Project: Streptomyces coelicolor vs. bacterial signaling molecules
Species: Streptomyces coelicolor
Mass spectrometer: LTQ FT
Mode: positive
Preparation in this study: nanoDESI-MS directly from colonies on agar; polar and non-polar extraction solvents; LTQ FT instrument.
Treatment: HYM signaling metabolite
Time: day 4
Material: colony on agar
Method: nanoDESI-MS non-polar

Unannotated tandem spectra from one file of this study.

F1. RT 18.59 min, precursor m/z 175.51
59.81, 44% | 114.04, 3% | 115.91, 35% | 129.98, 26% | 131.09, 2% | 156.95, 100% | 157.98, 79% | 159.01, 14%

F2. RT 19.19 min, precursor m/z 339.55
108.89, 4% | 110.97, 5% | 113.96, 3% | 123.11, 4% | 124.83, 6% | 135.10, 4% | 137.19, 2% | 139.02, 3% | 141.98, 3% | 148.98, 4% | 156.05, 7% | 163.11, 3% | 165.17, 5% | 167.19, 4% | 170.00, 4% | 177.17, 3% | 181.10, 4% | 184.19, 7% | 198.11, 6% | 205.09, 9% | 207.29, 3% | 212.04, 3% | 226.21, 6% | 237.53, 2% | 240.26, 6% | 254.12, 5% | 254.64, 3% | 255.29, 2% | 268.27, 8% | 296.31, 2% | 303.19, 75% | 304.23, 24% | 305.27, 4% | 321.11, 100% | 322.23, 53% | 323.09, 3%

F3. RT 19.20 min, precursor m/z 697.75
303.26, 3% | 313.38, 4% | 360.34, 17% | 481.54, 3% | 513.54, 2% | 549.53, 3% | 550.43, 22% | 551.42, 100% | 552.42, 34% | 579.43, 4% | 583.41, 3% | 652.31, 7% | 653.34, 4% | 665.46, 3% | 678.29, 8% | 679.31, 16% | 680.37, 20% | 681.48, 8%

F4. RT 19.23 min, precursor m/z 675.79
319.28, 5% | 333.04, 4% | 338.35, 23% | 356.18, 3% | 446.24, 3% | 474.45, 6% | 528.19, 9% | 544.27, 4% | 546.41, 11% | 547.30, 6% | 555.50, 4% | 556.33, 13% | 557.29, 7% | 558.38, 4% | 561.28, 3% | 573.30, 13% | 574.32, 9% | 575.37, 3% | 577.35, 4% | 604.45, 5% | 611.14, 9% | 612.38, 26% | 613.37, 11% | 614.28, 3% | 615.27, 7% | 629.40, 6% | 630.38, 22% | 631.37, 11% | 632.41, 5% | 642.51, 5% | 643.44, 9% | 645.53, 3% | 656.36, 49% | 657.37, 100% | 658.35, 46% | 659.29, 14%

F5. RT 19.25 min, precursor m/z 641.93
360.40, 7% | 381.31, 10% | 392.34, 9% | 411.37, 12% | 422.37, 13% | 423.44, 18% | 439.27, 5% | 440.32, 8% | 453.12, 13% | 499.32, 10% | 500.42, 12% | 513.41, 9% | 525.34, 7% | 527.24, 11% | 528.35, 5% | 540.40, 12% | 541.47, 10% | 543.49, 8% | 544.35, 4% | 545.16, 8% | 579.29, 14% | 580.09, 4% | 581.41, 10% | 596.52, 13% | 597.26, 20% | 598.15, 9% | 608.53, 12% | 609.46, 14% | 610.45, 5% | 611.70, 5% | 613.65, 10% | 622.87, 100% | 623.41, 30% | 624.30, 82% | 625.44, 34% | 626.47, 12%

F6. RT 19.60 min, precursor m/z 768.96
355.24, 2% | 407.28, 2% | 425.33, 3% | 451.27, 3% | 453.26, 3% | 454.26, 16% | 468.23, 7% | 469.26, 8% | 537.21, 8% | 551.29, 7% | 554.23, 15% | 567.37, 14% | 568.28, 89% | 569.45, 4% | 621.45, 6% | 622.44, 9% | 649.35, 18% | 650.23, 96% | 651.34, 26% | 652.46, 7% | 667.39, 17% | 668.30, 37% | 715.36, 2% | 720.40, 4% | 722.50, 5% | 724.48, 2% | 732.57, 6% | 733.51, 15% | 749.45, 10% | 750.40, 65% | 751.36, 100% | 752.42, 7%

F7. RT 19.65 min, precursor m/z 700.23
201.08, 17% | 267.13, 7% | 303.28, 53% | 305.46, 4% | 319.28, 61% | 381.36, 61% | 382.26, 14% | 383.27, 29% | 385.17, 55% | 386.37, 9% | 401.27, 20% | 462.54, 4% | 467.59, 5% | 479.25, 11% | 481.57, 12% | 482.51, 6% | 499.49, 32% | 500.47, 12% | 501.44, 22% | 515.50, 6% | 537.36, 4% | 551.60, 33% | 552.53, 100% | 553.49, 22% | 580.51, 8% | 581.46, 51% | 582.45, 26% | 583.38, 21% | 597.31, 5% | 654.41, 4% | 657.33, 5% | 671.36, 4% | 680.74, 13% | 681.46, 62% | 682.36, 31% | 683.33, 22%

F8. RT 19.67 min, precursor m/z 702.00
201.11, 14% | 202.13, 6% | 283.18, 6% | 303.24, 10% | 304.31, 11% | 319.18, 100% | 320.31, 19% | 359.02, 4% | 360.19, 6% | 381.29, 10% | 382.27, 22% | 383.18, 78% | 384.27, 9% | 385.31, 16% | 386.24, 14% | 401.29, 47% | 402.29, 5% | 465.38, 8% | 479.12, 12% | 500.47, 11% | 501.33, 65% | 502.47, 12% | 505.59, 5% | 516.50, 4% | 580.12, 8% | 581.37, 8% | 582.39, 31% | 583.37, 75% | 584.41, 19% | 657.30, 14% | 658.39, 5% | 669.35, 3% | 682.41, 18% | 683.40, 38% | 684.48, 25% | 685.27, 10%

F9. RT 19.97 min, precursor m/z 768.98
407.25, 3% | 425.29, 3% | 426.24, 3% | 451.17, 7% | 454.17, 14% | 455.22, 5% | 468.24, 10% | 469.27, 9% | 537.20, 7% | 551.30, 7% | 552.37, 4% | 554.26, 13% | 567.41, 14% | 568.31, 91% | 569.26, 25% | 572.47, 3% | 621.41, 7% | 622.45, 8% | 623.43, 7% | 649.29, 18% | 650.27, 95% | 651.33, 48% | 652.30, 16% | 653.42, 3% | 667.36, 15% | 668.29, 33% | 669.29, 10% | 722.43, 4% | 723.51, 5% | 732.37, 7% | 733.43, 19% | 734.45, 9% | 749.45, 14% | 750.41, 64% | 751.37, 100% | 752.39, 32%

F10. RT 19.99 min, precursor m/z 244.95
111.96, 3% | 119.98, 5% | 129.05, 4% | 147.03, 15% | 155.97, 3% | 162.97, 9% | 175.10, 4% | 181.13, 12% | 184.18, 6% | 185.05, 7% | 189.14, 2% | 189.93, 48% | 200.15, 7% | 201.06, 4% | 201.97, 77% | 203.09, 3% | 216.17, 3% | 217.04, 39% | 218.16, 5% | 226.04, 33% | 227.03, 45% | 228.06, 100%

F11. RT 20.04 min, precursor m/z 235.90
69.87, 6% | 109.93, 44% | 111.04, 3% | 118.09, 2% | 137.91, 12% | 148.90, 5% | 162.01, 52% | 163.10, 7% | 165.94, 100% | 166.98, 9% | 189.96, 19% | 190.99, 7% | 192.05, 4% | 207.04, 70% | 208.10, 9% | 209.09, 2% | 217.05, 23% | 218.13, 10% | 219.13, 2%

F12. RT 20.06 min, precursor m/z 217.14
122.96, 25% | 137.02, 62% | 148.00, 14% | 149.03, 100% | 150.00, 3% | 172.00, 3% | 176.04, 7% | 189.04, 47% | 190.06, 75% | 199.02, 18% | 200.13, 31% | 201.18, 4%

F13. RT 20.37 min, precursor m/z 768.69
407.28, 5% | 425.34, 5% | 426.29, 2% | 451.33, 3% | 452.30, 3% | 454.28, 14% | 468.29, 9% | 469.22, 9% | 485.47, 5% | 537.32, 7% | 551.39, 5% | 554.29, 12% | 567.41, 17% | 568.28, 80% | 569.38, 15% | 621.39, 6% | 622.46, 13% | 623.41, 2% | 649.33, 17% | 650.29, 96% | 651.36, 32% | 652.45, 12% | 667.36, 19% | 668.33, 29% | 669.37, 3% | 715.51, 4% | 720.51, 5% | 722.47, 5% | 723.61, 2% | 732.54, 8% | 733.37, 20% | 734.40, 3% | 749.50, 19% | 750.47, 64% | 751.37, 100% | 752.48, 15%

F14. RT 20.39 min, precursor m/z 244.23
83.93, 4% | 119.96, 3% | 129.04, 3% | 129.99, 3% | 138.09, 2% | 147.05, 12% | 155.91, 7% | 165.04, 21% | 181.05, 6% | 183.08, 10% | 184.19, 2% | 185.08, 11% | 199.97, 4% | 200.99, 100% | 202.04, 7% | 203.00, 3% | 209.08, 2% | 214.19, 5% | 215.09, 6% | 216.21, 4% | 217.15, 28% | 224.99, 39% | 226.02, 57% | 227.09, 40% | 228.17, 9%

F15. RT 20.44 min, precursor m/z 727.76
267.15, 11% | 285.24, 3% | 303.16, 64% | 304.35, 10% | 319.18, 32% | 367.29, 8% | 385.21, 100% | 386.30, 13% | 401.20, 14% | 402.23, 5% | 409.18, 81% | 410.33, 20% | 425.33, 7% | 426.19, 4% | 468.27, 3% | 484.26, 4% | 526.32, 12% | 527.36, 52% | 528.46, 13% | 543.49, 9% | 544.38, 6% | 580.34, 6% | 597.27, 5% | 608.23, 17% | 609.26, 78% | 610.41, 21% | 611.46, 3% | 612.30, 3% | 626.39, 5% | 683.37, 6% | 684.41, 3% | 691.38, 8% | 708.33, 28% | 709.41, 47% | 710.34, 16% | 711.32, 3%
